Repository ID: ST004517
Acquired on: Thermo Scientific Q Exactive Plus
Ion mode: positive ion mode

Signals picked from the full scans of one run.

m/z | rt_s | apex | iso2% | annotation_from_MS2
246.2427 | 658 | 1.6e7 | - | C14H32NO2+
299.1278 | 664 | 4.6e6 | - | Enterolactone, C18H18O4 [M+H]+
459.2372 | 672 | 8.2e6 | 5 | C26H35O7+
501.2477 | 683 | 2.3e7 | 6 | C28H37O8+
441.2269 | 683 | 1.4e7 | 5 | C26H33O6+
536.2847 | 683 | 1.0e7 | 5 |
423.2162 | 683 | 4.5e6 | - | C26H31O5+
447.1282 | 685 | 8.8e6 | - |
429.1177 | 685 | 6.6e6 | - | C22H21O9+
464.1548 | 685 | 6.3e6 | - |
461.2530 | 692 | 1.6e7 | - | C26H37O7+
379.2953 | 692 | 9.5e6 | - | C22H39N2O3+
443.2425 | 692 | 5.4e6 | - | C26H35O6+
303.1706 | 697 | 5.8e6 | - |
461.2535 | 702 | 5.2e7 | 5 |
478.2800 | 702 | 1.4e7 | 6 | C26H40NO7+
114.0914 | 703 | 6.0e6 | - |
420.2279 | 713 | 4.5e6 | - | C25H30N3O3+
318.3003 | 713 | 6.4e6 | - |
228.1959 | 715 | 8.6e6 | - |
422.2435 | 717 | 8.6e6 | - | C25H32N3O3+
274.2737 | 719 | 2.5e9 | 1 |
158.1539 | 719 | 9.0e6 | - | C9H20NO+
296.2562 | 719 | 4.5e6 | - |
230.2477 | 721 | 2.2e8 | 1 |
318.3000 | 722 | 3.0e8 | 2 |
334.2948 | 722 | 1.4e7 | - | C18H40NO4+
290.2686 | 723 | 2.0e8 | 1 | C16H36NO3+
362.3260 | 724 | 4.0e7 | 2 |
186.2214 | 724 | 2.3e7 | - | C12H28N+
406.3521 | 724 | 6.8e6 | - |
403.3201 | 725 | 6.9e6 | - | C26H43O3+
114.0912 | 725 | 6.0e6 | - |
456.3676 | 725 | 5.5e6 | - |
385.3096 | 725 | 4.4e6 | - | C26H41O2+
443.2424 | 727 | 1.5e7 | 5 | C26H35O6+
272.2582 | 728 | 2.0e7 | - | C16H34NO2+
244.2635 | 728 | 9.1e6 | - | C15H34NO+
113.9636 | 729 | 5.1e6 | - |
288.2897 | 732 | 2.8e7 | - |
113.9636 | 733 | 6.0e6 | - |
114.0913 | 733 | 5.5e6 | - |
154.9901 | 733 | 5.1e6 | - |
319.1904 | 733 | 4.9e6 | - | C19H27O4+
288.2894 | 737 | 3.9e7 | 1 |
316.2844 | 737 | 5.6e6 | - |
387.1798 | 738 | 8.3e6 | - | C22H27O6+
404.2064 | 738 | 8.0e6 | - | C22H30NO6+
357.2785 | 739 | 6.8e6 | - |
470.3318 | 741 | 5.1e6 | 5 |
558.4204 | 741 | 4.3e6 | 6 | C27H56O10 [M+NH4]+
595.3480 | 742 | 7.4e6 | - |
597.3635 | 743 | 5.6e7 | 8 |
391.2837 | 745 | 8.2e6 | - | C24H39O4+
110.0199 | 747 | 2.2e7 | - |
98.5119 | 747 | 1.9e7 | - |
113.9635 | 747 | 9.3e6 | - |
415.2107 | 750 | 1.5e7 | 4 |
432.2374 | 750 | 7.9e6 | - |
98.5118 | 751 | 2.2e7 | - |
318.2998 | 751 | 1.7e7 | - |
288.2893 | 751 | 8.0e6 | - |
302.3049 | 753 | 9.5e6 | - |
98.5119 | 755 | 2.5e7 | - |
154.9900 | 756 | 9.4e6 | - |
357.2782 | 757 | 2.6e7 | 3 |
375.2888 | 757 | 1.4e7 | - |
393.2852 | 757 | 5.0e6 | - |
376.3050 | 759 | 1.1e7 | - |
113.9635 | 760 | 1.1e7 | - |
114.0912 | 760 | 6.1e6 | - |
300.2893 | 761 | 5.5e7 | 2 |
282.2787 | 761 | 9.5e6 | - |
391.2834 | 762 | 5.2e7 | - |
316.3205 | 762 | 2.2e7 | - |
373.2731 | 762 | 5.1e6 | - |
408.3101 | 762 | 4.6e6 | - | C24H42NO4+
616.4617 | 763 | 5.9e6 | 8 |
415.2105 | 764 | 2.8e8 | 4 |
432.2370 | 764 | 1.7e8 | 4 |
846.4398 | 764 | 5.1e7 | 17 |
531.2726 | 764 | 1.9e7 | - |
851.3952 | 764 | 1.1e7 | 17 |
437.1924 | 764 | 9.9e6 | 5 |
281.1378 | 764 | 9.7e6 | - | C15H21O5+
135.0799 | 764 | 9.3e6 | - |
528.3728 | 764 | 8.3e6 | 7 |
299.1483 | 764 | 7.2e6 | - |
235.0687 | 764 | 6.7e6 | - |
442.1702 | 764 | 5.6e6 | - |
255.5819 | 764 | 4.3e6 | - |
302.3050 | 768 | 4.0e7 | 2 |
98.5118 | 768 | 2.4e7 | - |
113.9635 | 768 | 1.1e7 | - |
110.0198 | 772 | 3.4e7 | - |
111.0200 | 772 | 8.7e6 | - |
182.9850 | 772 | 5.2e6 | - |
454.3003 | 772 | 4.9e6 | - |
110.0198 | 775 | 2.7e7 | - |
300.2895 | 775 | 1.5e7 | - |
